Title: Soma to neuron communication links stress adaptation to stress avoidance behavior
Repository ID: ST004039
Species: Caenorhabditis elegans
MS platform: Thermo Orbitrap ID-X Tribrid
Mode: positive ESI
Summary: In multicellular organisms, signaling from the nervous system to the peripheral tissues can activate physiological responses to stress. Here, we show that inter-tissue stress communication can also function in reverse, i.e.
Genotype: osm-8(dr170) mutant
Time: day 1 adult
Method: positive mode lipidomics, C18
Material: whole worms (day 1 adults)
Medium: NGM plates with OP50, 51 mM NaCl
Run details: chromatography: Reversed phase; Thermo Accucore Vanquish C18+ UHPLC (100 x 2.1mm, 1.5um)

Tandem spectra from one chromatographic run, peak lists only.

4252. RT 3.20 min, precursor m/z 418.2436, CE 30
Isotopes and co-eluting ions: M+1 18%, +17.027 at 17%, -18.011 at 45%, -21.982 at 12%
Product m/z = 75.008, 88.112, 99.044, 101.060, 102.128, 123.080, 284.265
RelativeIntensity = 460, 999, 570, 522, 563, 974, 573

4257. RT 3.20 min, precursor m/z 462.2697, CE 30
Product m/z = 51.055, 88.112, 123.080, 125.098, 221.172
RelativeIntensity = 539, 999, 602, 577, 505

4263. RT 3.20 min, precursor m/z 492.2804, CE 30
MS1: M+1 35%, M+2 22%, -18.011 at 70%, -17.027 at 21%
Product m/z = 57.026, 59.060, 62.022, 63.939, 88.112, 95.085, 97.065, 146.982, 195.140, 363.172, 412.034
RelativeIntensity = 419, 492, 476, 412, 676, 452, 459, 493, 462, 999, 436

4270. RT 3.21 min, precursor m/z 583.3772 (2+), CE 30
Product m/z = 123.117, 184.170, 202.108, 216.125, 284.683, 334.730, 375.766, 376.268, 476.318, 476.819, 485.285, 533.330, 583.378, 868.555
RelativeIntensity = 145, 112, 143, 319, 161, 208, 145, 114, 465, 313, 112, 170, 999, 186

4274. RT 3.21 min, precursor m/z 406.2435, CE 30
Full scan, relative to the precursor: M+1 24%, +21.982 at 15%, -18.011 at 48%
Product m/z = 80.607, 86.491, 155.416, 155.702, 184.074, 200.710, 200.942, 336.252
RelativeIntensity = 886, 859, 993, 830, 999, 843, 865, 872

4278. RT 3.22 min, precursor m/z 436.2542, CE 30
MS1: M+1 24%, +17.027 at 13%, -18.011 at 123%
Product m/z = 61.966, 97.064, 99.044, 389.088
RelativeIntensity = 464, 999, 462, 621

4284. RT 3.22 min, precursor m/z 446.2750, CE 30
Product m/z = 88.112, 119.044, 217.241, 250.302
RelativeIntensity = 999, 362, 312, 325

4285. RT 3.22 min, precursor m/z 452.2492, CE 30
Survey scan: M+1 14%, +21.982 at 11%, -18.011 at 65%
Product m/z = 50.900, 65.021, 66.985, 89.059, 133.086, 167.838, 310.944
RelativeIntensity = 594, 503, 519, 940, 999, 533, 478

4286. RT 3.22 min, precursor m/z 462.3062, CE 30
Product m/z = 86.008, 88.112, 275.803, 382.069, 429.456, 439.190
RelativeIntensity = 423, 999, 458, 420, 441, 415

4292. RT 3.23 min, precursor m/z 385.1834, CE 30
Product m/z = 59.061, 80.073, 97.064, 104.019, 109.065
RelativeIntensity = 989, 564, 999, 594, 731

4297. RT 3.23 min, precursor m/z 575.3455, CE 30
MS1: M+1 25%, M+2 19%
Product m/z = 119.085, 139.086, 196.839, 339.289
RelativeIntensity = 358, 999, 190, 904

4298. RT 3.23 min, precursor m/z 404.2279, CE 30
Product m/z = 88.112, 97.065, 309.063, 371.680
RelativeIntensity = 999, 747, 682, 700

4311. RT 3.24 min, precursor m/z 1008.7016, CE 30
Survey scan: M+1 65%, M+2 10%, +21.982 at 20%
Product m/z = 125.000, 184.073, 226.804, 258.110, 290.758, 377.718, 449.328, 511.390, 529.399, 530.397
RelativeIntensity = 35, 818, 34, 37, 42, 37, 32, 153, 999, 57

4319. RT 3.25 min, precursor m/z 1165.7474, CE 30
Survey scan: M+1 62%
Product m/z = 218.143, 607.081, 782.479, 783.663, 872.740, 933.595, 951.623, 1051.415, 1165.733
RelativeIntensity = 181, 200, 240, 190, 196, 212, 205, 188, 999

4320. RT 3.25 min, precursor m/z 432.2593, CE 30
Product m/z = 59.060, 65.895, 88.112, 119.086, 123.080, 204.856, 209.921, 241.866
RelativeIntensity = 685, 473, 999, 787, 518, 440, 521, 488

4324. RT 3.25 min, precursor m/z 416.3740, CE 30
Product m/z = 88.112, 119.086, 283.265, 297.279, 416.378
RelativeIntensity = 294, 360, 935, 999, 638

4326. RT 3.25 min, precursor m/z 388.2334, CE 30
Product m/z = 51.168, 51.535, 61.762, 88.112, 107.685, 157.715, 184.074, 187.624
RelativeIntensity = 310, 310, 274, 999, 285, 278, 409, 300

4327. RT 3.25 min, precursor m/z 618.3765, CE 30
Product m/z = 88.112, 123.080, 184.073, 275.847
RelativeIntensity = 179, 85, 999, 82

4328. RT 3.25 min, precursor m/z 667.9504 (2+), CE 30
Product m/z = 156.202, 184.074, 184.170, 347.655, 370.121, 421.427, 476.321, 476.814, 485.321, 517.358, 517.858, 560.624, 667.950
RelativeIntensity = 111, 343, 324, 124, 132, 133, 139, 123, 133, 345, 162, 128, 999

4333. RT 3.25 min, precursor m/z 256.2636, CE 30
Product m/z = 89.954, 111.044, 237.052, 256.265
RelativeIntensity = 163, 234, 192, 999

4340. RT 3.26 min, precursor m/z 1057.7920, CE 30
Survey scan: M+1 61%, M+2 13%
Product m/z = 184.073, 258.107, 346.335, 511.388, 511.478, 512.392, 528.393, 529.399, 530.402, 543.413, 1057.802
RelativeIntensity = 894, 17, 23, 172, 14, 10, 19, 999, 78, 13, 20

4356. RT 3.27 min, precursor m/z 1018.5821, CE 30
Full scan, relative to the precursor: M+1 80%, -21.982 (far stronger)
Product m/z = 107.937, 123.117, 166.159, 298.201, 581.378, 721.986, 864.559, 1018.585
RelativeIntensity = 83, 126, 864, 999, 698, 104, 385, 718

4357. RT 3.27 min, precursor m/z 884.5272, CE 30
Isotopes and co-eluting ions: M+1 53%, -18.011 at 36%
Product m/z = 104.107, 183.021, 184.052, 184.073, 185.077, 250.251, 290.874, 616.791, 884.520
RelativeIntensity = 38, 18, 35, 999, 35, 19, 21, 24, 48

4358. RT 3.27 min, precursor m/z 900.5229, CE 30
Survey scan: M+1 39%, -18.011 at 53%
Product m/z = 104.107, 114.971, 125.000, 184.052, 184.073, 225.113, 577.247, 886.804
RelativeIntensity = 34, 33, 29, 30, 999, 32, 33, 28

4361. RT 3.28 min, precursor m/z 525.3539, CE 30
Product m/z = 59.060, 89.060, 104.107, 105.111, 123.116, 184.074, 185.077, 186.079, 284.181, 453.267, 525.358
RelativeIntensity = 272, 331, 868, 634, 524, 749, 507, 541, 292, 304, 999

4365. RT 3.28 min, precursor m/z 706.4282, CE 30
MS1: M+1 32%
Product m/z = 86.096, 104.107, 184.073, 233.043, 292.119
RelativeIntensity = 39, 31, 999, 33, 29

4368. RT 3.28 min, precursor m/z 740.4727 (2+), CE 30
Product m/z = 184.073, 246.132, 517.852, 618.409, 740.469
RelativeIntensity = 999, 115, 177, 203, 408

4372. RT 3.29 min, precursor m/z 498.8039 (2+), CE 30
Product m/z = 123.117, 184.133, 202.107, 216.123, 284.186, 284.683, 285.185, 291.194, 298.201, 391.744, 392.245, 485.285, 498.804, 699.405
RelativeIntensity = 491, 149, 283, 772, 113, 693, 276, 164, 86, 999, 330, 226, 453, 213

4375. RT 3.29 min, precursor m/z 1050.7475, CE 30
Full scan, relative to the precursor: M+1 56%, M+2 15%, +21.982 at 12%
Product m/z = 179.896, 184.052, 184.073, 258.111, 282.248, 504.344, 511.387, 522.356, 523.359, 529.399, 530.402, 590.261, 659.164, 885.258
RelativeIntensity = 21, 31, 999, 34, 18, 96, 92, 513, 38, 538, 30, 21, 21, 21

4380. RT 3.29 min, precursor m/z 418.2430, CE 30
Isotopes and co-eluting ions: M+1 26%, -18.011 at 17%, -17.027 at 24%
Product m/z = 69.070, 85.084, 88.112, 97.065, 111.080, 170.007, 215.819, 282.825, 331.042
RelativeIntensity = 685, 490, 999, 658, 533, 527, 582, 567, 491

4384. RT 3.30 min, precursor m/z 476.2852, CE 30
Product m/z = 59.060, 99.044, 200.084, 388.708, 433.234
RelativeIntensity = 401, 392, 314, 284, 999

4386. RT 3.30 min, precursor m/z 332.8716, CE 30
Product m/z = 57.070, 71.086, 85.064, 85.101, 89.060, 109.101, 123.117, 151.097, 188.159, 190.124
RelativeIntensity = 790, 999, 407, 731, 979, 329, 378, 486, 325, 466

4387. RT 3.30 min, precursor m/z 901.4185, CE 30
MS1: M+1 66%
Product m/z = 97.023, 104.107, 184.073, 185.077, 225.112, 395.278, 474.006, 829.404, 901.417
RelativeIntensity = 27, 50, 999, 84, 43, 36, 34, 38, 866

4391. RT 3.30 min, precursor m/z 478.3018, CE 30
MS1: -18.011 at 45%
Product m/z = 57.950, 99.044, 129.949, 455.230
RelativeIntensity = 823, 999, 972, 719

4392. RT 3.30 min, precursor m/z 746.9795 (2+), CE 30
Product m/z = 184.073, 185.076, 216.122, 313.726, 639.917, 746.982, 1195.757, 1309.816
RelativeIntensity = 999, 59, 134, 46, 51, 396, 100, 52

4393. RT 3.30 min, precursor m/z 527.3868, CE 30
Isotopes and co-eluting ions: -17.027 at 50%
Product m/z = 60.081, 86.096, 104.107, 125.000, 133.087, 157.037, 184.073, 258.110, 345.327, 510.381, 518.653, 527.389
RelativeIntensity = 18, 49, 764, 10, 27, 11, 999, 12, 32, 100, 11, 42

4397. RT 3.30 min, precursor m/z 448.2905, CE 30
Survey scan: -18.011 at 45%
Product m/z = 51.712, 67.564, 70.965, 74.756, 88.112, 184.305, 306.663
RelativeIntensity = 306, 240, 292, 268, 999, 289, 298

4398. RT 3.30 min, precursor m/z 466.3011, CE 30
Product m/z = 59.272, 135.634, 219.534
RelativeIntensity = 896, 835, 999

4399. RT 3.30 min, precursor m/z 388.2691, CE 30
Product m/z = 59.060, 61.029, 88.112, 184.072, 268.847
RelativeIntensity = 328, 279, 999, 345, 291

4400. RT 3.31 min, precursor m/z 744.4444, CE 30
Product m/z = 81.466, 85.268, 184.073, 197.633, 641.208, 744.452
RelativeIntensity = 35, 33, 999, 28, 32, 67

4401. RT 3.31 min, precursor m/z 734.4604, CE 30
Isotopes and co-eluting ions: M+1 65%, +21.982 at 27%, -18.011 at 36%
Product m/z = 184.052, 184.073, 185.078, 458.784, 478.178, 640.039, 672.374
RelativeIntensity = 31, 999, 21, 18, 19, 19, 19

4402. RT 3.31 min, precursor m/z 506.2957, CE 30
Product m/z = 88.112, 126.913, 160.179, 168.055, 194.235, 387.929
RelativeIntensity = 999, 757, 889, 867, 874, 857

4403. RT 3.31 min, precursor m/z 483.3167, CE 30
Product m/z = 75.044, 85.101, 89.059, 133.086, 377.001
RelativeIntensity = 381, 659, 999, 612, 401

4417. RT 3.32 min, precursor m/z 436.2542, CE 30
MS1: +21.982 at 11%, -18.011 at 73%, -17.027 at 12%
Product m/z = 80.880, 113.060, 349.697, 349.891, 377.193
RelativeIntensity = 999, 880, 841, 936, 855

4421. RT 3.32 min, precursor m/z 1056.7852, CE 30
Product m/z = 184.073, 198.806, 511.386, 528.393, 529.400, 812.845
RelativeIntensity = 999, 35, 179, 258, 834, 33

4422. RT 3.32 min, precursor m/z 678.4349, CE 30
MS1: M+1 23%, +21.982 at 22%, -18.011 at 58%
Product m/z = 184.052, 184.073, 185.079, 678.432
RelativeIntensity = 31, 999, 22, 54

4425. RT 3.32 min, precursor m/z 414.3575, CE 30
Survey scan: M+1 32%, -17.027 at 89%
Product m/z = 53.067, 60.080, 85.028, 88.112, 105.018, 119.086, 197.176, 414.360
RelativeIntensity = 129, 143, 687, 190, 120, 571, 143, 999

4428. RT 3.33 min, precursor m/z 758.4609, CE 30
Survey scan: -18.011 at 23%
Product m/z = 86.097, 184.052, 184.073, 185.076, 334.866
RelativeIntensity = 44, 28, 999, 30, 27

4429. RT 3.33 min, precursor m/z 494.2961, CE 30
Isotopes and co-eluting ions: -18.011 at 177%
Product m/z = 59.060, 305.870, 419.036, 425.900
RelativeIntensity = 999, 768, 784, 853

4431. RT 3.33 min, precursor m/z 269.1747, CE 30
Product m/z = 63.641, 83.086, 96.102, 101.178, 109.996, 111.347
RelativeIntensity = 802, 999, 759, 799, 685, 752

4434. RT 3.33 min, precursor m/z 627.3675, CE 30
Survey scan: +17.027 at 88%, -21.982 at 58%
Product m/z = 104.107, 184.073, 202.958, 567.343, 627.377
RelativeIntensity = 999, 180, 158, 235, 171

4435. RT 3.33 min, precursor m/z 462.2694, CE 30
Product m/z = 67.882, 88.112, 99.044, 123.082
RelativeIntensity = 299, 999, 370, 423

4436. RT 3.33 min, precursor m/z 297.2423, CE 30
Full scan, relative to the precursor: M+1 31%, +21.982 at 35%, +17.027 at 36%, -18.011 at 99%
Product m/z = 52.077, 71.022, 109.120, 121.101, 279.234
RelativeIntensity = 753, 661, 736, 715, 999

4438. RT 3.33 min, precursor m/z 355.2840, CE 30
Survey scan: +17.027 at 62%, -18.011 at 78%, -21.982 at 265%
Product m/z = 50.853, 119.830, 217.760, 235.607, 259.555, 285.856, 355.282
RelativeIntensity = 94, 98, 87, 82, 84, 93, 999

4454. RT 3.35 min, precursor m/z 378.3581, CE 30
Product m/z = 57.033, 97.065, 99.044, 101.060, 113.059, 123.080, 313.026
RelativeIntensity = 654, 999, 939, 430, 436, 390, 428

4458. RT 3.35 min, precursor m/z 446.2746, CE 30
Product m/z = 76.984, 88.112, 100.992, 123.116, 150.100, 355.685, 396.232
RelativeIntensity = 368, 999, 402, 414, 372, 380, 385

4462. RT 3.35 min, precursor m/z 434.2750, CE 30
Product m/z = 59.060, 74.096, 77.006, 88.112, 97.065, 132.952, 263.917, 265.253, 339.287, 391.240
RelativeIntensity = 584, 580, 483, 855, 815, 525, 521, 999, 997, 501

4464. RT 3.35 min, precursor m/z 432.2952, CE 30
Product m/z = 88.112, 97.065, 99.044, 109.101
RelativeIntensity = 999, 263, 419, 239

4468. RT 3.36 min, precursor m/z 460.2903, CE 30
Product m/z = 76.109, 88.112, 102.128, 119.086, 365.060
RelativeIntensity = 428, 999, 611, 831, 470

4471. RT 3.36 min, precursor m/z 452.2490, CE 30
Product m/z = 50.758, 50.845, 61.655, 74.645, 84.644, 89.060, 90.858, 107.825, 133.085, 152.578, 307.939
RelativeIntensity = 574, 505, 590, 512, 617, 999, 526, 630, 949, 581, 546
